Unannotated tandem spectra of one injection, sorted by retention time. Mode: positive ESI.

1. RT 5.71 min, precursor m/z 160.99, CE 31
> 30 % at m/z 129.07.
5–30 % at m/z 128.01, 143.07.
≤ 5 % at m/z 117.08.

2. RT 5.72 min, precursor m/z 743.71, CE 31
> 30 % at m/z 497.02, 579.61, 623.06, 671.68, 710.98, 724.68, 725.49, 743.62.
5–30 % at m/z 363.29, 707.17.

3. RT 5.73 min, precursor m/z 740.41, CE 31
> 30 % at m/z 289.02, 432.80, 504.89, 721.13, 722.07.
5–30 % at m/z 288.42, 289.92, 360.95, 576.98, 720.41.

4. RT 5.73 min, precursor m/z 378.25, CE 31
> 30 % at m/z 360.93.
5–30 % at m/z 144.93, 180.92, 189.23, 216.67, 225.13, 261.30, 289.08, 294.15, 347.18.

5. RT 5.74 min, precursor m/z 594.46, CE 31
> 30 % at m/z 289.04, 577.08.
5–30 % at m/z 216.72, 288.37, 360.96, 432.86, 505.14, 561.34, 562.42, 576.24.

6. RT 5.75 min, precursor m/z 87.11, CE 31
> 30 % at m/z 55.09, 69.15.
5–30 % at m/z 57.00.

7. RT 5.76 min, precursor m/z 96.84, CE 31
> 30 % at m/z 55.21, 69.21.

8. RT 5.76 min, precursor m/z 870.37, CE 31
> 30 % at m/z 573.45, 599.47, 853.54.
5–30 % at m/z 571.44, 575.44, 835.62.

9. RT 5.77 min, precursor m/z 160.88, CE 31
> 30 % at m/z 129.09.
5–30 % at m/z 117.12, 128.11, 143.03.

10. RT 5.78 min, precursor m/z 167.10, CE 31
> 30 % at m/z 135.06.

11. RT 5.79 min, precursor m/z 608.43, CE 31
> 30 % at m/z 590.56, 591.26.
5–30 % at m/z 559.53, 589.52.
≤ 5 % at m/z 575.35.

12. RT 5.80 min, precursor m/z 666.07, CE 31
> 30 % at m/z 383.27, 485.42, 552.33, 604.67, 608.25, 632.60, 633.37, 634.49, 647.36, 648.55.

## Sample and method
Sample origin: Rattus norvegicus
MS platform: Thermo Q Exactive Orbitrap
Study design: Study of cerebral metabolite pools in rat brain after acute cocaine injection and after withdrawal following repeated cocaine, compared with controls.
This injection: material: brain tissue; method: positive mode, reversed phase C18-PFP; chromatography: Reversed phase; ACE Excel 2 C18-PFP (100 x 2.1mm, 2um)
Title: Cocaine administration and withdrawal
Accession: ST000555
